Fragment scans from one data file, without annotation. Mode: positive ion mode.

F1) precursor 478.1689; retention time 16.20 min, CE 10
strong (>30%): 478.1693
medium (5-30%): 302.1369
weak (<5%): 104.0616 178.2253 258.1462 333.2766 381.6588 455.9020 461.2918 463.0054

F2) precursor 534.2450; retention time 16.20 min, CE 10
strong (>30%): 534.2448
weak (<5%): 110.0270 168.0179 178.1959 241.1706 265.2797 327.9460 364.3216 500.7179 519.5949

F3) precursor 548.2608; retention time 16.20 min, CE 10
strong (>30%): 548.2602
weak (<5%): 116.9513 119.9375 156.1729 178.2287 179.0018 188.0139 412.4807 416.3126 508.2502

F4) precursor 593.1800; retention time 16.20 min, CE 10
strong (>30%): 593.1792
medium (5-30%): 532.1268
weak (<5%): 56.9629 59.0035 71.0714 112.1347 117.8917 178.0320 211.9828 232.1076 329.6551 338.3429 342.9408 416.4506 417.1411 429.2649 468.8451 512.9727 521.4543

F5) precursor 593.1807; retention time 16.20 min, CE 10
strong (>30%): 593.1794
medium (5-30%): 532.1282
weak (<5%): 52.9440 158.0267 178.0322 213.2534 253.0088 274.7480 289.1981 302.3037 302.3226 302.9384 368.7162 389.7664 391.6707 417.1428 460.8365 504.4491 513.3112 554.4174 560.9769 576.5970

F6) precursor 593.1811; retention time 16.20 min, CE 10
strong (>30%): 593.1797
medium (5-30%): 532.1285
weak (<5%): 50.9384 104.9257 108.9553 142.0717 160.9294 175.8899 178.0320 207.7583 215.9708 218.0216 330.2027 501.8159 516.2236

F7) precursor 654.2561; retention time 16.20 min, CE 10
strong (>30%): 654.2563
medium (5-30%): 478.2244
weak (<5%): 70.9441 91.1200 114.0667 118.0799 151.1590 175.8729 188.8132 205.2182 216.1786 234.9241 260.9822 290.8289 331.0810 376.3230 471.1351 488.2473 538.0256 603.5195 621.4968 634.1241

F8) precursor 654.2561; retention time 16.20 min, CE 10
strong (>30%): 654.2549
medium (5-30%): 50.9007 99.9110 170.8833 260.9661 267.0337 280.2328 289.9446 334.8192 442.0781 448.7024 490.1941 547.0935 557.7612 619.5422
weak (<5%): 164.9529

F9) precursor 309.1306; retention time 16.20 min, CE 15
strong (>30%): 309.1310
medium (5-30%): 265.1222 291.1715
weak (<5%): 68.0068 127.0129 143.0827 150.9922 190.1610 231.0706 245.0678 245.0786 267.0904 280.1689 283.1329 285.9127 286.0611 286.9330 291.1228 291.1918

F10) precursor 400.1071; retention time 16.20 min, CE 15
strong (>30%): 203.0707 283.0277 400.1068
medium (5-30%): 129.0548 224.0747 224.0987 224.1286 320.1507 340.0789
weak (<5%): 71.0858 77.8708 130.0155 161.9228 198.1247 207.1028 223.0951 251.0914 255.1952 270.3051 279.0725 325.8330 329.3196

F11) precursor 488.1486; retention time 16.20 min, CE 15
strong (>30%): 488.1476
medium (5-30%): 371.1234
weak (<5%): 82.0432 91.0852 108.9516 113.0601 133.1558 159.9506 188.0026 209.9007 227.0637 233.9036 279.3172 285.8696 296.1209 360.3779 457.6557 462.9931

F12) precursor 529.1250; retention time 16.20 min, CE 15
strong (>30%): 469.0924 487.1031 488.0644 529.1257
medium (5-30%): 353.2150
weak (<5%): 64.9139 87.9492 120.1420 217.0618 372.7778

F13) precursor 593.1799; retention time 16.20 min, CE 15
strong (>30%): 178.0318 532.1265 593.1792
medium (5-30%): 417.1441
weak (<5%): 62.9121 123.8813 227.2273 256.7749 272.9085 304.8479 336.8932 352.3029 354.1987 446.8078 474.8535 480.4426 546.9065

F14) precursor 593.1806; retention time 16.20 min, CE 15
strong (>30%): 178.0322 532.1274 593.1793
medium (5-30%): 417.1476
weak (<5%): 108.9815 178.2258 216.9674 237.1017 243.1183 255.1130 264.3032 319.2338 324.1173 325.7394 340.1474 382.1582 455.9321 518.1104 530.5057 536.4847 575.1718

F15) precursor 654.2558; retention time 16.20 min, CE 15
strong (>30%): 478.2224 654.2548
medium (5-30%): 154.8697 159.1485 173.8197 178.2140 216.8961 377.3539 389.2111 437.0031 494.8312 550.0739 570.4825 584.6438
weak (<5%): 102.9003

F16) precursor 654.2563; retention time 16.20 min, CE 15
strong (>30%): 478.2230 654.2558
medium (5-30%): 182.1175
weak (<5%): 61.9168 189.1718 263.7698 343.1573 351.9862 410.9964 476.1142 480.1579 605.7013

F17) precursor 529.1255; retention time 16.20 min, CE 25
strong (>30%): 469.0922 487.1034
medium (5-30%): 311.0709 329.0815 353.0817 365.0816 372.0538 409.0713 449.2301 488.0652
weak (<5%): 89.9904 149.9270 177.1737 195.8174 236.1152 293.0614 343.2243 367.0972 393.0774 443.1130 453.3025 487.0617

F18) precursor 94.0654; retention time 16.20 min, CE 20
strong (>30%): 71.0294 94.0655
medium (5-30%): 75.9357 80.0347
weak (<5%): 62.0240 78.0370 82.0140 91.0008

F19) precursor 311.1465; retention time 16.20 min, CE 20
strong (>30%): 311.1468
medium (5-30%): 247.0944 269.0952
weak (<5%): 84.0046 168.1015 211.1117 229.1223 239.1070 251.0408 251.1784 253.1560 257.1180 265.1595 267.0822 267.1740 268.0660 275.1277 283.1331 283.1696 293.1384 293.1900 294.1122

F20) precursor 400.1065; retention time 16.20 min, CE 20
strong (>30%): 203.0707 283.0276
medium (5-30%): 224.0991 400.1066
weak (<5%): 69.8855 85.1014 129.0553 166.9589 197.9372 223.0951 224.0754 224.1287 284.0903 335.4087 355.3032 360.1490 378.8424 382.1615 387.9368

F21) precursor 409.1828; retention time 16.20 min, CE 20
strong (>30%): 409.1831
medium (5-30%): 233.1156
weak (<5%): 64.0534 83.0910 101.0907 109.1301 119.1472 152.8857 160.8264 178.2284 219.1597 230.9799 233.1365 298.1720 304.0564 335.6593

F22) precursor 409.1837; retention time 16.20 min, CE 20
strong (>30%): 409.1837
medium (5-30%): 233.0813 233.1155
weak (<5%): 52.0147 86.0965 115.1494 225.9299 233.1287 233.1531 233.1655 244.0763 280.1729 290.7454 344.9953 367.0156 382.2167 393.3404

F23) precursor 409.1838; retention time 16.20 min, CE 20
strong (>30%): 409.1831
medium (5-30%): 233.1154
weak (<5%): 86.0964 97.0191 199.0211 213.2196 215.1015 232.9288 233.0795 234.1124 235.7540 266.0682 280.1732 291.8983 325.7496 344.9941 363.0079

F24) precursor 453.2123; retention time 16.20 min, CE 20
strong (>30%): 453.2105
weak (<5%): 62.0880 71.9208 92.1291 122.9771 175.8240 185.8867 209.8737 211.7748 225.2820 277.1067 277.1414 285.9160 412.8713 430.0477 446.7769 448.0597

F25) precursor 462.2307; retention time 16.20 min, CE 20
strong (>30%): 462.2336
medium (5-30%): 85.0283 227.1276
weak (<5%): 106.0724 124.9018 145.0426 151.0748 192.8459 194.0750 196.9311 251.1280 261.0602 269.1602 278.6897 283.0937 286.0627 286.1071 287.1255 377.0979 401.7983

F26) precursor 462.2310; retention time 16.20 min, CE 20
strong (>30%): 462.2336
medium (5-30%): 85.0286 226.1227 227.1280
weak (<5%): 85.0732 91.0063 195.9893 197.0830 222.1276 261.0607 268.0502 268.1322 285.0958 286.0601 286.1436 287.1254 323.0594 403.1602 442.4737 444.1671

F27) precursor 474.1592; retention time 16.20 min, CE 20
strong (>30%): 474.1591
medium (5-30%): 263.1284 298.1266 298.1709
weak (<5%): 68.0915 87.9780 129.1033 136.9474 154.0687 156.8827 163.8553 230.2183 245.1173 259.0654 297.1673 298.1085 333.2856 437.7829

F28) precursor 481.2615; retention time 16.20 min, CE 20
strong (>30%): 481.2628
medium (5-30%): 305.1866
weak (<5%): 89.8990 91.8863 161.8884 167.8240 178.2285 183.1395 203.0713 208.8006 208.9579 264.1255 287.2009 305.1009 311.9203 322.0157 433.6937 453.8361

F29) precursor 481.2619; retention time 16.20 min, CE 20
strong (>30%): 481.2631
weak (<5%): 61.9562 106.9998 115.9987 117.0992 144.1507 180.1025 180.1133 287.2010 305.1861 317.1942 321.0901 367.6613 436.0570 450.8012

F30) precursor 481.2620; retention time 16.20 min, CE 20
strong (>30%): 481.2620
medium (5-30%): 305.1865
weak (<5%): 64.9599 144.8513 167.9789 172.0712 180.1019 226.9741 282.1236 287.2002 315.9244 321.1044 341.1296 366.8356 470.8326

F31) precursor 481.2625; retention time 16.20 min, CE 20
strong (>30%): 481.2627
medium (5-30%): 287.2011
weak (<5%): 56.9564 128.0413 135.0746 168.1015 178.2276 202.9268 203.0703 245.1650 305.1015 305.1358 305.1571 305.1869 305.2106 322.7589 324.7469 415.0648 453.2842 463.2666 467.3638 476.2257

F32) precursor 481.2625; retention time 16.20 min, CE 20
strong (>30%): 481.2627
medium (5-30%): 305.1368 305.1880
weak (<5%): 104.9598 114.1436 116.0721 203.0706 222.8407 287.0917 287.2008 288.1340 304.1566 305.1029 305.1595 307.2061 360.0694 412.8012 433.9430 438.6727 453.2826 474.9712

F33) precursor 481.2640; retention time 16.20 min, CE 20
strong (>30%): 481.2631
medium (5-30%): 287.2009 305.1860
weak (<5%): 56.9358 84.1054 85.8720 131.8984 133.1330 180.1020 203.0703 209.7791 213.1285 215.8322 220.7454 226.7370 293.8663 295.6952 305.1364 325.3759 428.2761 453.2835 463.2650

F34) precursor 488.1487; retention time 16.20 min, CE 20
strong (>30%): 488.1483
medium (5-30%): 227.0639 296.1215 371.1239
weak (<5%): 84.9184 116.0020 138.9158 165.8037 215.2702 250.9344 275.0993 294.1057 344.3152 382.1454

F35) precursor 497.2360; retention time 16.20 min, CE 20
strong (>30%): 497.2375
medium (5-30%): 203.0708 204.0741 321.0653 321.1537 380.1068
weak (<5%): 50.0364 110.9973 117.1083 183.1144 222.0854 266.7628 285.8271 320.1512 345.1137 381.8736 449.7103

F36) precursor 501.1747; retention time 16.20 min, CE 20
strong (>30%): 325.1414
medium (5-30%): 501.1724
weak (<5%): 178.2269

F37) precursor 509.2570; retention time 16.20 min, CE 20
strong (>30%): 509.2575
weak (<5%): 82.9460 115.0482 146.1938 174.8659 212.7917 257.0497 315.0918 317.2196 375.1176 394.1415 486.4107 502.2971

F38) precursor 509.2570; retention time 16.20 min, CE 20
strong (>30%): 509.2575
weak (<5%): 157.1216 178.2268 200.0725 315.0907 338.3572 348.9134 432.7308 451.1027 488.9361

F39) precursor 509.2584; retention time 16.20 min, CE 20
strong (>30%): 509.2579
weak (<5%): 86.9065 91.9468 107.8980 136.0547 162.8880 176.8990 291.1960 306.7286 315.0922 333.0794 391.7673 395.6888 434.0026

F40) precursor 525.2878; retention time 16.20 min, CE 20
strong (>30%): 525.2884
medium (5-30%): 283.0949 284.1563
weak (<5%): 96.9141 97.8678 133.8582 148.1485 163.8900 173.0368 261.0450 399.8202 436.6624 490.1201

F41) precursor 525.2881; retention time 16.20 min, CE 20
strong (>30%): 525.2889
medium (5-30%): 112.9720 277.9026 385.7928
weak (<5%): 50.0228 85.1219 174.1367 203.0434 281.7324 307.2891 425.7012

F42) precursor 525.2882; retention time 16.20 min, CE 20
strong (>30%): 525.2886
medium (5-30%): 377.0988
weak (<5%): 136.0170 172.9454 191.1263 228.8152 234.1828 261.2445 313.1641 315.1296 321.7448 349.1990 363.3622 430.6856 467.8922

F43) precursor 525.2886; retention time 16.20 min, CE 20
strong (>30%): 525.2897
medium (5-30%): 178.2281
weak (<5%): 90.0780 100.0987 167.1190 187.9739 236.2363 267.0308 274.7122 372.8797 377.0992 389.1778 404.1124 447.8813

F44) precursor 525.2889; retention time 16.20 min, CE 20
strong (>30%): 525.2893
medium (5-30%): 178.2262
weak (<5%): 100.9618 119.8901 144.8666 153.8743 320.8368 322.7561 332.1322 339.1575 342.6554 346.7540 409.2105 458.5582 507.4079

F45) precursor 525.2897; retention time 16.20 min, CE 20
strong (>30%): 525.2898
weak (<5%): 66.9445 108.9756 133.0680 149.9047 153.1253 159.1494 178.2151 278.3309 295.7730 324.1640 500.7940

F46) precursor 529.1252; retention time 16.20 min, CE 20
strong (>30%): 469.0926 487.1030 488.0645
medium (5-30%): 311.0704 367.0978 409.0721 425.1039 529.1281
weak (<5%): 51.0375 90.0550 288.7694 293.0604 339.0672 365.0818 381.0763 420.7275 454.7482

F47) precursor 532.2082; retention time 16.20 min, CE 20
strong (>30%): 122.0273 295.2058 411.1840
medium (5-30%): 229.1959 253.1948 277.1944 313.2174 356.1566 515.1766 532.2052
weak (<5%): 56.9689 83.0317 120.1390 126.9235 145.1550 240.0490 281.1409 320.7887 387.9453 483.3553

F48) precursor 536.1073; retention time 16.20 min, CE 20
strong (>30%): 299.0621 360.0775
medium (5-30%): 76.0929 101.8710 159.9286 317.9030 330.0678 359.0791 361.0853 415.0370 467.0844 478.1018 503.1099
weak (<5%): 83.9037 92.0428 214.0177 312.8544 372.6729

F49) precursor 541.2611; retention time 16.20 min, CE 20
strong (>30%): 541.2628
medium (5-30%): 134.9426 178.9724 315.8522 380.9739 421.0887 461.9241
weak (<5%): 82.9133 140.1581

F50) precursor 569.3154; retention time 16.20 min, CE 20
strong (>30%): 569.3152
medium (5-30%): 56.9532 140.8522 153.8470 191.9362 216.9571 259.2111 312.6916 347.3857 358.6625 401.4341 402.8628 460.2762 461.7733 526.3785
weak (<5%): 71.0510 86.9076

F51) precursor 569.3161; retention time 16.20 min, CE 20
strong (>30%): 569.3152
medium (5-30%): 178.2269
weak (<5%): 58.0391 59.9983 73.0556 83.9522 130.1096 133.9271 209.2530 217.9497 301.0341 323.1811 342.0611 541.0346

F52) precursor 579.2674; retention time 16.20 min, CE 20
strong (>30%): 350.1762 579.2704
medium (5-30%): 56.0164 108.9384 204.9561 247.1076 283.1342 301.8946 332.7310 342.6836 464.6833 474.2648 480.2361 491.2903 535.2813 554.2663 558.5314 561.2562
weak (<5%): 78.8820 190.0351 192.1817 321.7773

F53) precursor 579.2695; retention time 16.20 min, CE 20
strong (>30%): 350.1757 579.2703
medium (5-30%): 88.0222 129.9491 168.8890 173.8206 302.1703 368.1874 398.7417 407.2190 438.4048 458.4041 474.2637 491.2905 506.3602 535.2810
weak (<5%): 56.9578 250.8336

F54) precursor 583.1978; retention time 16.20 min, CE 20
strong (>30%): 407.1655
medium (5-30%): 245.1142 322.0744 583.2000
weak (<5%): 95.8733 114.0662 152.0725 178.9863 203.9334 265.1236 303.2052 334.6967 341.7971 402.0185 404.3293 427.4095 464.3748 552.0336 556.2960

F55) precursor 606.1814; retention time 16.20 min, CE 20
strong (>30%): 430.1497
weak (<5%): 86.9208 132.0893 180.9182 221.9765 246.9628 340.4066 361.1671 506.5661 606.1811

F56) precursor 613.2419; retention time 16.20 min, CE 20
strong (>30%): 613.2428
medium (5-30%): 178.2255
weak (<5%): 73.9219 90.0579 106.0506 119.0548 169.9978 213.7761 228.8487 285.2870 291.8694 324.9583 365.0005 385.9994 411.4792 414.2570 415.2590 438.6800 473.0013 507.8270 557.7703 588.8862

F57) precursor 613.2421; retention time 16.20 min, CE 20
strong (>30%): 613.2429
medium (5-30%): 127.0306 133.1245 411.4135 432.2229 556.3295 579.2376
weak (<5%): 90.9826 106.0878 113.0960 134.0741 175.1796 182.0841 269.2682 295.9027 303.9607 572.7128

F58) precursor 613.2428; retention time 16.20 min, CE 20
strong (>30%): 613.2444
medium (5-30%): 178.2274
weak (<5%): 54.9207 64.9265 153.1593 180.1944 187.0326 238.7654 239.1829 258.8635 285.7720 289.7893 315.1448 400.6856 401.4012 407.7605 481.0823 488.1066

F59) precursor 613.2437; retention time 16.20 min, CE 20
strong (>30%): 613.2444
weak (<5%): 76.0264 77.9829 87.0011 89.9029 150.0243 175.8777 273.2875 301.0956 451.1824 459.0923 537.9603

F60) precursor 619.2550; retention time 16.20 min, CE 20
strong (>30%): 619.2554
medium (5-30%): 103.0390 232.9207 474.1006 515.1817
weak (<5%): 78.1017 258.8895 344.0280 355.0132 376.1723 395.4487 439.7321 494.0018 543.1151 555.9553 564.4831 566.0695

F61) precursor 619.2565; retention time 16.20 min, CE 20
strong (>30%): 619.2551
medium (5-30%): 103.0391 178.2268 241.9139 307.1163
weak (<5%): 58.9384 64.9846 87.9695 95.0666 99.9034 170.8006 187.9399 223.9115 270.1754 298.6739 299.1592 351.1482 357.1485 427.9761 550.6313

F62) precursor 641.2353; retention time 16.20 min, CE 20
strong (>30%): 641.2367
medium (5-30%): 267.8638 300.8293 306.1124 443.8829 460.0287
weak (<5%): 54.0093 102.0858 164.1079 301.6720 351.2343

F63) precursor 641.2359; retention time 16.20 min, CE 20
strong (>30%): 641.2366
weak (<5%): 62.9999 125.0379 127.0037 263.2377 299.8766 569.6605 598.0891

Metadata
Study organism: Homo sapiens
Dataset: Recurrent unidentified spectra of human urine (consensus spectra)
